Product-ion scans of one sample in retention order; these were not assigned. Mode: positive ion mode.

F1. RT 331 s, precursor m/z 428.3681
309.2685 100
310.2730 24
428.3674 12
121.0776 5
97.0782 4
136.0405 4
311.2777 3

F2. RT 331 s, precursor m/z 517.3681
517.3689 100
342.2992 11
297.2693 7
341.2981 4
154.9891 4
98.9599 3

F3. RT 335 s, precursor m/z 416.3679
297.2687 100
283.2511 25
298.2712 24
416.3646 8
284.2548 6

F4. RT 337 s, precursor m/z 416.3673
283.2526 100
297.2678 84
284.2565 29
298.2717 20
416.3642 12
109.0747 4
285.2618 3
119.0623 2
129.0812 2
123.0955 2

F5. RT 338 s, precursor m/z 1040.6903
469.3217 100
582.4121 73
685.4483 68
356.2339 65
441.2651 48
681.4803 36
686.4515 34
227.1606 30
470.3276 22
328.1782 20
583.4157 17
682.4805 16
357.2394 16
459.2777 12
199.1633 9
86.0700 9
572.3661 9
564.3991 9
229.1041 9
360.2033 9
442.2672 8
554.3556 8
471.3291 8
328.2390 8
687.4587 8
326.2340 7
584.4135 6
667.4424 6
342.1946 6
338.2252 5
909.5959 5
245.1691 5
226.2003 4
344.2440 4
451.3145 4
573.3735 4

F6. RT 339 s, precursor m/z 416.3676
283.2516 100
297.2681 38
284.2556 20
298.2681 10
416.3648 7
285.2567 5
71.0555 4
119.0627 4
357.1420 4

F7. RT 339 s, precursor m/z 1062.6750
1062.6758 100
707.4344 8
818.4924 5
1060.6588 4
708.4324 3
949.5785 3
311.2885 2

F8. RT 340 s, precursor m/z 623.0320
540.0037 100
623.0316 81
477.9850 40
558.0151 31
475.9898 24
393.9636 22
455.9829 21
413.9713 16
415.9673 15
331.9449 14
351.9526 10
541.0054 9
289.9318 8
457.9790 6
269.9240 5
291.9287 5
290.9157 5
373.9571 5
125.9683 5
287.9363 4
333.9403 4
353.9489 4
395.9604 4
329.9506 4
311.9379 4
352.9360 4
559.0210 4
478.9828 4
349.9559 3
274.9215 3

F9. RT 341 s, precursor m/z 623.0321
540.0037 100
623.0315 84
477.9859 37
558.0151 32
475.9904 23
393.9641 23
455.9830 22
413.9714 17
331.9459 14
415.9672 14
541.0071 9
351.9518 8
289.9337 8
353.9487 6
457.9795 6
373.9568 6
620.4422 6
287.9361 5
395.9603 5
269.9245 5
291.9264 5
329.9474 5
290.9164 5
311.9374 5
333.9420 4
309.9418 4
125.9683 4
349.9566 4
352.9344 4
478.9817 3

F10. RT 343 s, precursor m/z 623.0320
540.0045 100
623.0328 78
477.9862 40
558.0153 32
393.9647 27
475.9900 25
455.9837 20
413.9715 16
415.9671 14
331.9453 14
351.9518 11
541.0078 10
289.9321 9
457.9787 7
620.4423 6
291.9279 5
125.9686 5
329.9490 5
353.9485 5
619.4404 5
290.9149 5
287.9373 5
373.9565 5
269.9252 5
395.9621 4
349.9543 4
333.9415 4
274.9204 4
478.9815 4
247.9193 4
391.9671 4
352.9366 4
311.9383 4
245.9228 3

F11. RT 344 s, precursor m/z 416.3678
311.2850 100
132.0795 78
312.2876 20
416.3659 16
114.0674 9
133.0831 6
150.0927 6
88.0489 4
313.2892 3
70.0357 3
251.0344 2
283.2524 2

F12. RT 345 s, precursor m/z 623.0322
540.0041 100
623.0316 72
477.9857 37
558.0150 33
393.9638 25
475.9888 23
455.9832 20
413.9704 16
331.9443 14
415.9655 14
541.0068 10
351.9516 9
289.9328 8
457.9790 7
269.9237 5
353.9457 5
125.9689 5
395.9590 5
290.9172 5
333.9382 5
287.9372 4
274.9221 4
291.9277 4
309.9410 4
391.9684 4
245.9234 4
329.9495 4
478.9840 4
267.9286 4
373.9574 3
352.9390 3
311.9379 3

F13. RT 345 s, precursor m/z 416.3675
311.2845 100
132.0799 84
312.2868 21
416.3678 19
150.0924 11
114.0678 11
133.0834 8
88.0484 5
283.2534 3
313.2935 3

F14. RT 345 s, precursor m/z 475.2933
251.0340 100
307.0993 78
363.1642 62
308.1031 19
364.1674 18
252.0376 13
419.2308 3
311.2838 3
309.1044 2
269.0458 2

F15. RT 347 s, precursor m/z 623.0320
540.0042 100
623.0316 89
477.9854 42
558.0146 34
475.9903 23
393.9639 21
455.9831 20
413.9713 16
415.9666 15
331.9446 11
541.0060 10
351.9507 9
289.9310 8
457.9774 6
290.9162 5
373.9555 4
291.9288 4
125.9688 4
353.9466 4
287.9369 4
329.9494 4
333.9389 4
269.9253 4
395.9600 4
478.9842 4

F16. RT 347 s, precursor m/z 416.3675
311.2837 100
132.0799 85
312.2892 24
416.3682 23
150.0921 13
114.0679 10
133.0827 9
88.0477 6
70.0363 5
313.2904 3
299.2442 2
283.2537 2
81.0413 2
95.0602 2

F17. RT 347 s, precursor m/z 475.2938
251.0337 100
307.0981 88
363.1640 63
364.1685 18
308.1021 14
252.0371 11
269.0471 4
311.2775 3
365.1694 3
419.2248 3
253.0379 3
147.0936 2
325.1129 2

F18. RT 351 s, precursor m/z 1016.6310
1016.6307 100
707.4269 2
182.9868 1
299.0396 1
904.5557 1

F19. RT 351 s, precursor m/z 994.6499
994.6512 100
685.4479 97
227.1619 58
554.3705 55
441.2773 52
328.1772 40
310.1918 39
686.4479 38
423.2786 35
229.1024 24
342.1895 24
86.0699 22
526.3613 22
536.3643 21
555.3761 20
442.2747 20
311.1893 18
326.2380 18
360.2038 18
459.2755 17
572.3638 17
881.5524 16
667.4553 15
653.4498 15
199.1624 14
976.6293 14
768.4724 13
687.4552 12
654.4578 11
201.1073 11
966.6619 10
977.6296 10
228.1615 10
863.5497 10
424.2824 10
586.3778 9

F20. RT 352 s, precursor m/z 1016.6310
1016.6305 100
173.0019 5
299.0385 5
182.9881 5
443.0919 3
281.0317 3
317.0548 2

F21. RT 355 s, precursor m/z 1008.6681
685.4493 100
1008.6665 83
441.2654 45
686.4518 35
568.3941 29
455.3062 25
324.2072 22
227.1614 19
437.2957 16
895.5824 15
554.3546 15
667.4583 15
342.2129 14
328.1779 13
550.3824 11
990.6495 10
229.1033 10
442.2680 10
199.1632 10
459.2757 10
980.6717 10
526.3553 9
782.4933 9
569.3975 9
687.4606 9
668.4636 9
683.4238 9
555.3576 8
877.5679 8
456.3126 8
780.5518 8
360.2046 8
438.3030 7
201.1057 7
245.1727 7
423.2526 7

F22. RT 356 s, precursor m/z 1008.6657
685.4498 100
1008.6647 82
441.2671 53
686.4531 40
227.1609 33
455.3077 32
568.3943 30
328.1772 30
324.2086 28
437.2951 26
342.2162 20
554.3531 20
199.1638 18
667.4573 18
86.0696 16
229.1026 16
990.6538 15
550.3830 15
360.2061 15
245.1720 13
895.5754 13
569.3949 13
442.2697 12
683.4255 12
572.3655 11
201.1081 10
395.2585 10
980.6688 10
668.4584 9
456.3091 9
459.2775 9
687.4585 9
438.3001 9
526.3596 8
326.2359 8
228.1635 7

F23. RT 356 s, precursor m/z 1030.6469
1030.6472 100
707.4344 1

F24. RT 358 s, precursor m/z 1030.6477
1030.6475 100
917.5589 1
707.4232 1

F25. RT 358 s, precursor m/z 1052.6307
1052.6298 100
1034.6224 7
1035.6310 3
686.4569 3
1048.7004 2
710.4479 2
1030.6255 2
592.3990 2
1048.6517 2
1050.6710 2
245.1755 2

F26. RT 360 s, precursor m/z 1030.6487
1030.6469 100
786.4612 1
707.4315 1
685.4590 1

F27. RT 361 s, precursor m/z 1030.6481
1030.6504 100
917.5580 1

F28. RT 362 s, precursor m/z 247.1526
124.0640 100
148.0668 14
120.0569 14
154.0540 11
165.0939 9
107.0353 8
98.0364 7
108.0388 4

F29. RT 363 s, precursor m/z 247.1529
124.0638 100
148.0647 23
154.0538 21
120.0575 15
107.0374 10
165.0955 8
125.0477 5

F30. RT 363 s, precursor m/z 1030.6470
1030.6488 100

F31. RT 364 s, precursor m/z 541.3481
369.3292 100
370.3333 34
154.9901 14
256.2507 11
311.2838 10
173.0041 7
284.2841 6
98.9575 4
371.3338 4
497.2750 3
283.2495 3
95.0599 3
121.0800 2
498.2734 2
538.5761 2

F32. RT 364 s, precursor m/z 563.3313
194.9857 100
369.3302 87
563.3306 81
176.9741 45
471.2787 24
370.3360 22
269.0271 16
489.2914 10
545.3157 7
409.3209 7
195.9888 5
120.9433 4
310.2985 4
560.4176 4
339.3204 4
546.3130 4
135.0964 4

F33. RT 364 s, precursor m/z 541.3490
369.3289 100
370.3326 28
154.9906 16
173.0028 8
256.2498 6
98.9595 5
283.2507 5
371.3339 4
311.2834 4
367.3166 4
483.2311 2
85.0742 2
247.0438 2
284.2853 2
339.3163 2
312.2899 2

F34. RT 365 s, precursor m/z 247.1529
124.0644 100
120.0568 20
148.0658 16
165.0936 10
125.0666 10
107.0342 7
189.0950 4
70.0371 4

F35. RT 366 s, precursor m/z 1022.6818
685.4509 100
1022.6811 85
441.2652 50
686.4530 43
469.3237 34
328.1783 28
227.1607 28
582.4105 28
338.2238 28
451.3132 24
356.2362 19
681.4812 18
554.3519 17
342.1944 17
909.5948 17
564.4005 15
86.0690 14
229.1039 13
360.2062 13
583.4141 13
199.1639 13
1004.6705 12
395.2581 12
697.4435 11
245.1726 11
667.4377 11
455.2817 10
442.2666 10
459.2792 10
572.3649 10
423.2549 9
994.6924 9
687.4544 9
796.5084 9
682.4884 8
910.5988 8

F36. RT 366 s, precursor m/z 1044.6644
1044.6636 100
1041.5767 1
707.4284 1
800.4732 1
1042.5911 1

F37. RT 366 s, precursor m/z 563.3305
194.9861 100
563.3309 85
369.3296 71
176.9737 51
370.3353 27
269.0332 16
471.2773 14
545.3225 8
339.3191 6
489.2914 6
472.2871 6
561.4026 5
409.3204 4
195.9863 4

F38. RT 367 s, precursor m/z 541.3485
369.3292 100
370.3322 27
154.9897 16
256.2496 11
311.2841 6
98.9582 5
371.3374 4
284.2829 4
339.3170 4
283.2540 3
123.0947 3
257.2568 3
71.0555 2
85.0742 2

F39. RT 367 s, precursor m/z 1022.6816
685.4504 100
1022.6809 87
441.2661 45
686.4533 39
227.1610 34
469.3234 34
338.2244 29
582.4102 29
328.1783 26
451.3122 25
356.2359 19
554.3527 17
229.1040 17
342.1938 16
199.1642 16
681.4810 16
564.3987 15
909.5940 14
245.1723 14
86.0698 13
1004.6721 12
697.4406 12
360.2046 12
667.4423 10
442.2691 10
583.4141 10
201.1072 10
395.2592 10
687.4571 10
470.3260 9
423.2561 9
572.3651 8
455.2821 8
994.6890 8
459.2771 8
526.3608 8

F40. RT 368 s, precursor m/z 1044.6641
1044.6632 100
707.4329 1

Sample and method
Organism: Staphylococcus sp.
Instrument: impact HD
Preparation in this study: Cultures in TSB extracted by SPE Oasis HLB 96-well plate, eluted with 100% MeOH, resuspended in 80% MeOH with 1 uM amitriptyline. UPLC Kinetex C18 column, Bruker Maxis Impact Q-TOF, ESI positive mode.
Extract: SPE HLB, 100% MeOH elution
Setting: human skin isolate
Material: culture extract of skin isolate
Medium: TSB
Project: Human Skin Microbiome Isolates
